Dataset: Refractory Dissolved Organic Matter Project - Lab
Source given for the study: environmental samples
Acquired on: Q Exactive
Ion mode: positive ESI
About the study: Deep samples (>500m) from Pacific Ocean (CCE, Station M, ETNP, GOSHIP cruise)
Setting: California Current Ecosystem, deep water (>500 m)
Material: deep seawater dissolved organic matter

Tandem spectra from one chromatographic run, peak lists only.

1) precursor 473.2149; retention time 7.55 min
121.101, 3
133.101, 4
145.100, 3
147.116, 3
161.096, 4
173.096, 4
199.112, 3
215.106, 3
217.121, 3
251.143, 4
255.137, 4
307.169, 3
311.164, 4
335.164, 3
353.175, 4
367.192, 3
367.228, 3
377.177, 3
381.208, 4
385.164, 3
391.189, 3
395.224, 3
397.165, 3
399.181, 3
409.240, 3
411.217, 4
413.199, 3
427.214, 3
427.252, 3
429.227, 5
437.190, 3
437.234, 4
441.192, 7
455.196, 8
455.253, 6
473.218, 100

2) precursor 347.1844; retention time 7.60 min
121.101, 4
159.116, 19
187.112, 4
201.127, 8
205.122, 11
207.099, 8
221.152, 6
227.106, 2
227.142, 2
229.122, 18
231.100, 2
241.122, 3
241.158, 4
245.117, 2
245.152, 4
247.132, 29
255.137, 3
259.132, 3
259.168, 5
269.117, 3
269.153, 8
273.109, 2
273.147, 3
273.184, 2
283.170, 6
285.183, 3
287.130, 4
287.165, 11
291.119, 3
301.146, 3
301.181, 10
311.164, 4
315.161, 4
329.141, 3
329.177, 15
347.187, 100

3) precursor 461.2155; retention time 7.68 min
137.095, 4
149.095, 4
165.089, 4
177.089, 5
187.110, 4
189.126, 4
191.104, 5
213.090, 4
215.106, 4
255.136, 4
257.115, 4
273.147, 4
281.152, 5
309.147, 4
313.180, 4
315.158, 4
323.163, 6
337.178, 4
341.136, 4
341.175, 4
351.159, 4
355.189, 5
365.173, 4
369.169, 4
369.205, 4
383.185, 8
397.201, 4
401.193, 7
417.225, 4
425.191, 4
425.234, 4
429.150, 4
429.196, 7
443.201, 11
443.246, 5
461.222, 100

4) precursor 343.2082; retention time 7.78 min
144.065, 1
209.132, 1
213.127, 1
223.147, 1
237.128, 1
237.163, 1
239.143, 1
240.231, 17
241.121, 1
251.143, 1
255.137, 1
255.174, 1
265.122, 1
265.159, 1
269.115, 1
269.152, 1
269.191, 1
279.138, 1
279.174, 1
283.134, 1
283.167, 2
297.149, 2
297.185, 3
299.202, 1
311.128, 1
311.165, 1
315.197, 1
325.144, 1
325.181, 2
343.209, 100

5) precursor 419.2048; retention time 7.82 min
133.100, 4
161.095, 4
203.105, 4
205.122, 4
259.132, 4
271.131, 5
281.152, 7
285.147, 5
295.168, 6
299.128, 4
299.163, 5
309.183, 5
313.143, 4
313.179, 6
323.164, 5
327.123, 4
327.195, 4
337.180, 5
341.138, 4
341.174, 10
355.189, 9
355.225, 5
357.204, 4
359.186, 8
369.169, 6
373.165, 4
373.202, 8
375.178, 6
375.216, 7
383.184, 7
387.134, 8
387.181, 10
401.195, 13
401.234, 8
408.002, 5
419.210, 100

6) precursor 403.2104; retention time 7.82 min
119.085, 5
187.112, 5
217.122, 6
225.128, 5
229.123, 5
255.138, 6
269.153, 8
270.244, 6
271.132, 5
283.133, 6
283.168, 9
293.156, 5
297.148, 8
297.183, 10
307.171, 6
311.129, 6
311.165, 11
321.186, 9
325.146, 8
325.181, 13
329.141, 5
329.176, 8
339.198, 14
343.158, 12
343.187, 11
353.172, 8
357.171, 8
357.208, 17
359.186, 9
367.192, 15
371.146, 11
371.182, 10
385.165, 6
385.204, 23
385.237, 5
403.214, 100

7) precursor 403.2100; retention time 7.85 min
159.115, 6
175.110, 6
217.120, 6
251.141, 6
255.136, 7
269.152, 8
283.131, 8
283.166, 10
293.187, 6
297.149, 11
297.181, 9
299.162, 6
301.141, 6
307.167, 6
311.127, 6
311.163, 6
311.199, 6
315.158, 6
321.184, 11
325.142, 9
325.178, 11
329.172, 8
339.157, 6
339.194, 15
341.208, 6
343.153, 15
343.189, 10
357.167, 11
357.205, 15
359.182, 10
367.189, 12
371.148, 11
371.185, 12
385.161, 10
385.199, 26
403.213, 100

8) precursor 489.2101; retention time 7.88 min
119.084, 36
121.100, 55
123.080, 41
133.100, 45
135.079, 39
149.095, 29
159.115, 38
165.089, 37
173.095, 48
175.110, 49
201.126, 42
205.083, 49
217.121, 40
243.138, 43
245.114, 41
253.156, 29
255.136, 35
257.116, 29
269.154, 29
281.154, 39
295.132, 38
297.147, 49
319.167, 37
323.161, 33
325.178, 34
359.148, 37
369.169, 42
369.209, 29
379.226, 36
383.182, 38
393.203, 36
429.189, 54
443.238, 50
445.219, 75
457.179, 99
471.241, 100

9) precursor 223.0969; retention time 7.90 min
163.112, 5
165.069, 6
169.064, 9
177.127, 4
179.049, 8
181.099, 13
187.055, 11
189.070, 12
193.064, 33
193.101, 5
195.080, 8
195.116, 34
198.046, 7
199.053, 7
203.048, 62
208.088, 9
208.124, 15
211.053, 22
213.069, 7
217.064, 100
221.061, 10

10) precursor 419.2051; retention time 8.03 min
121.100, 3
159.116, 4
161.096, 4
173.096, 4
175.111, 5
203.106, 4
229.122, 4
231.101, 4
239.142, 4
245.116, 4
255.137, 4
271.169, 5
281.154, 6
285.148, 5
295.133, 4
295.169, 3
299.166, 3
313.179, 4
323.162, 4
327.160, 5
341.177, 7
345.172, 4
355.227, 4
359.148, 6
359.189, 9
369.171, 4
373.205, 6
375.177, 6
375.220, 5
383.182, 7
387.142, 4
387.181, 11
401.193, 7
401.235, 5
408.002, 3
419.208, 100

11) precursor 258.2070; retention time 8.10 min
54.956, 5
63.043, 5
68.033, 5
113.039, 5
156.057, 10
163.147, 10
166.040, 5
180.174, 14
181.158, 9
190.041, 23
194.036, 7
198.046, 11
198.136, 9
206.177, 5
214.040, 100
218.037, 10
222.046, 25
226.179, 69
228.056, 38
230.125, 6
233.039, 10
234.046, 6
238.040, 65
240.147, 8
240.182, 5
242.035, 64
243.116, 19
246.047, 10
250.041, 13
254.316, 5

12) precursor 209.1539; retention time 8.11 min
149.095, 1
167.085, 1
181.100, 2
194.108, 1
209.152, 100

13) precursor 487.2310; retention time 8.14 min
121.100, 4
123.080, 4
131.085, 4
135.079, 5
137.095, 3
145.101, 4
149.095, 3
157.101, 4
161.095, 4
167.069, 3
175.111, 4
187.111, 3
199.110, 3
215.142, 3
219.101, 4
231.138, 5
243.100, 4
309.147, 3
323.164, 3
325.179, 3
349.178, 4
353.175, 3
363.196, 6
377.175, 3
381.208, 4
395.184, 3
423.254, 4
427.212, 5
441.226, 4
443.243, 5
451.205, 4
451.254, 4
455.208, 7
469.222, 7
469.270, 7
487.236, 100

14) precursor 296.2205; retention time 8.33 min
74.034, 1
122.067, 1
152.025, 1
172.924, 1
264.191, 2
278.160, 1
281.129, 1
283.307, 1
285.069, 1
290.067, 1
296.218, 100

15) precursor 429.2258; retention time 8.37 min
133.101, 28
153.091, 28
161.096, 34
165.091, 28
171.117, 29
173.096, 31
175.111, 35
185.133, 31
231.101, 28
259.132, 28
267.138, 32
309.150, 49
323.165, 47
323.203, 38
325.142, 28
327.197, 30
337.181, 47
337.219, 31
351.162, 35
351.197, 34
355.193, 29
359.192, 28
365.211, 63
369.170, 65
369.207, 72
383.186, 41
383.223, 60
385.163, 80
385.200, 54
385.237, 34
393.208, 28
397.158, 63
397.203, 54
411.179, 32
411.216, 100
411.256, 36

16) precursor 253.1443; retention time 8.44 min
225.148, 30
253.142, 100

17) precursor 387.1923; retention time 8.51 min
83.049, 4
123.079, 5
175.015, 13
185.132, 4
203.105, 4
229.121, 4
231.079, 7
253.120, 5
267.137, 5
271.130, 4
271.168, 5
275.067, 11
281.116, 4
281.151, 8
283.166, 4
295.132, 7
295.168, 6
299.163, 6
299.199, 6
309.149, 4
309.184, 8
313.143, 4
313.177, 4
323.199, 8
327.158, 9
327.196, 10
331.129, 100
341.175, 6
341.211, 11
343.186, 5
351.195, 6
355.153, 9
355.191, 7
369.168, 7
369.205, 24
369.242, 4

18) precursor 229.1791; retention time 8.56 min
157.099, 34
159.079, 26
159.116, 20
169.100, 63
171.116, 25
173.096, 44
173.131, 31
183.080, 22
183.116, 97
185.131, 35
187.074, 33
187.111, 77
187.147, 26
201.090, 63
201.127, 100
201.162, 19
211.111, 98
211.148, 40

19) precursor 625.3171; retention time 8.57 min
67.948, 8
95.049, 5
109.064, 6
167.985, 5
211.093, 24
216.754, 6
219.119, 6
227.128, 14
249.109, 6
259.020, 5
261.307, 5
268.251, 12
307.908, 5
437.212, 63
451.228, 10
518.728, 5
625.324, 100

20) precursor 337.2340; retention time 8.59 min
123.080, 1
125.097, 1
127.036, 3
157.101, 1
163.111, 1
171.117, 1
185.132, 1
189.127, 1
203.107, 1
217.085, 1
217.123, 1
221.133, 1
227.106, 1
231.139, 1
235.148, 1
245.118, 1
249.127, 2
255.139, 1
263.144, 1
267.138, 1
267.176, 1
277.122, 2
277.158, 2
281.154, 2
291.139, 2
291.174, 2
295.135, 1
295.170, 2
301.181, 1
305.177, 1
309.150, 2
309.186, 3
319.134, 2
319.167, 2
335.012, 1
337.235, 100

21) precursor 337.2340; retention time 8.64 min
123.117, 1
127.036, 3
133.101, 2
161.096, 1
171.117, 1
175.111, 1
187.112, 1
213.128, 2
217.122, 2
221.132, 1
223.112, 1
227.105, 1
231.140, 2
235.148, 2
249.129, 2
249.164, 2
255.140, 1
257.153, 2
259.135, 1
259.169, 1
263.143, 2
263.181, 2
267.140, 1
277.121, 4
277.159, 2
281.118, 1
291.174, 2
295.134, 1
295.168, 2
301.179, 2
305.176, 2
309.150, 1
309.187, 3
319.131, 1
319.167, 2
337.234, 100

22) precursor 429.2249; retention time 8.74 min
107.085, 5
119.084, 5
121.100, 5
135.080, 5
151.074, 5
157.100, 5
161.095, 5
171.115, 5
175.110, 5
189.090, 5
191.106, 5
229.121, 6
237.111, 5
281.153, 6
309.146, 5
309.183, 5
323.162, 5
323.199, 6
341.212, 5
347.200, 4
351.195, 8
355.189, 6
365.209, 7
369.167, 7
369.205, 10
369.242, 5
379.189, 5
383.222, 11
383.260, 5
385.198, 7
393.205, 5
397.159, 6
397.200, 11
411.214, 12
411.253, 6
429.231, 100

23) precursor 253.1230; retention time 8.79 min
105.033, 1
109.144, 1
121.100, 1
167.084, 1
169.099, 1
175.075, 36
182.014, 2
183.115, 2
193.085, 1
193.100, 2
197.095, 2
197.131, 2
207.101, 1
207.117, 3
209.096, 2
209.132, 2
210.102, 1
211.111, 5
211.147, 2
224.117, 1
225.090, 2
225.127, 6
225.147, 1
225.163, 2
235.111, 64
235.147, 3
238.097, 1
238.134, 2
253.122, 100

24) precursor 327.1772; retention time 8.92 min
95.085, 5
119.084, 4
128.069, 5
197.131, 4
199.110, 4
211.147, 4
223.147, 4
225.127, 6
226.216, 9
227.141, 4
229.120, 4
239.105, 4
239.141, 7
241.121, 4
243.137, 4
249.125, 5
253.122, 10
253.157, 5
257.114, 4
257.152, 4
267.137, 17
267.173, 9
269.151, 4
271.131, 5
281.153, 13
281.187, 11
285.147, 5
285.183, 4
295.131, 8
295.167, 5
296.294, 5
299.164, 6
299.200, 7
309.147, 11
309.184, 20
327.175, 100

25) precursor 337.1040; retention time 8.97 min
83.049, 1
121.101, 2
133.101, 1
135.081, 1
139.074, 1
139.981, 1
143.086, 2
145.100, 2
153.092, 2
161.096, 1
171.117, 1
175.112, 2
185.133, 1
199.112, 2
205.123, 1
217.122, 2
223.147, 1
225.127, 2
231.139, 2
241.121, 1
243.139, 1
249.128, 2
263.144, 2
277.123, 2
277.158, 2
283.170, 2
291.174, 3
293.213, 2
295.137, 2
295.171, 2
301.182, 3
309.150, 2
309.187, 3
319.170, 4
319.200, 1
337.102, 100

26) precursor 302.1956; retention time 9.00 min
53.021, 23
79.029, 25
87.067, 25
149.006, 38
172.014, 72
200.132, 27
200.150, 29
228.145, 31
242.126, 35
242.163, 43
256.140, 77
256.178, 55
270.157, 40
282.010, 51
284.135, 88
284.172, 100
290.014, 92

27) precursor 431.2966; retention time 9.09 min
107.085, 1
109.064, 1
121.100, 1
123.079, 1
135.116, 1
163.075, 1
173.095, 1
173.132, 1
191.106, 1
205.122, 1
211.110, 1
225.127, 1
227.143, 1
243.100, 1
243.136, 1
267.172, 1
298.272, 1
299.219, 1
311.163, 1
311.199, 1
313.181, 1
329.685, 1
335.197, 1
339.197, 1
353.175, 1
353.210, 1
367.226, 2
371.183, 1
371.223, 1
381.206, 1
385.237, 1
395.218, 2
399.174, 1
399.217, 2
413.235, 2
431.295, 100

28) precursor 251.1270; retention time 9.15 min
57.069, 2
93.072, 2
107.043, 2
107.050, 11
111.045, 3
115.040, 6
121.066, 4
121.102, 2
135.043, 6
135.118, 2
137.097, 2
145.101, 4
149.024, 2
149.095, 22
163.038, 15
163.111, 46
167.070, 14
173.096, 2
177.090, 38
181.101, 2
191.106, 75
195.065, 2
195.101, 2
203.069, 9
205.121, 2
205.157, 2
209.116, 5
209.132, 3
219.101, 100
223.110, 3
223.131, 6
223.148, 2
233.116, 2
233.152, 20
233.187, 2
236.118, 2

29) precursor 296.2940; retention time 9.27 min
95.085, 1
150.172, 1
209.111, 1
231.849, 1
233.129, 1
279.232, 1
296.293, 100

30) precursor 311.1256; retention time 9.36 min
121.100, 1
142.938, 100
160.948, 5
183.115, 1
183.964, 2
209.116, 8
223.147, 1
237.110, 14
237.127, 2
239.141, 1
251.104, 1
251.141, 4
251.179, 1
255.121, 2
263.957, 1
265.157, 3
269.152, 2
275.200, 1
279.136, 3
279.173, 1
283.168, 2
293.151, 3
293.186, 2
293.210, 1
311.124, 84
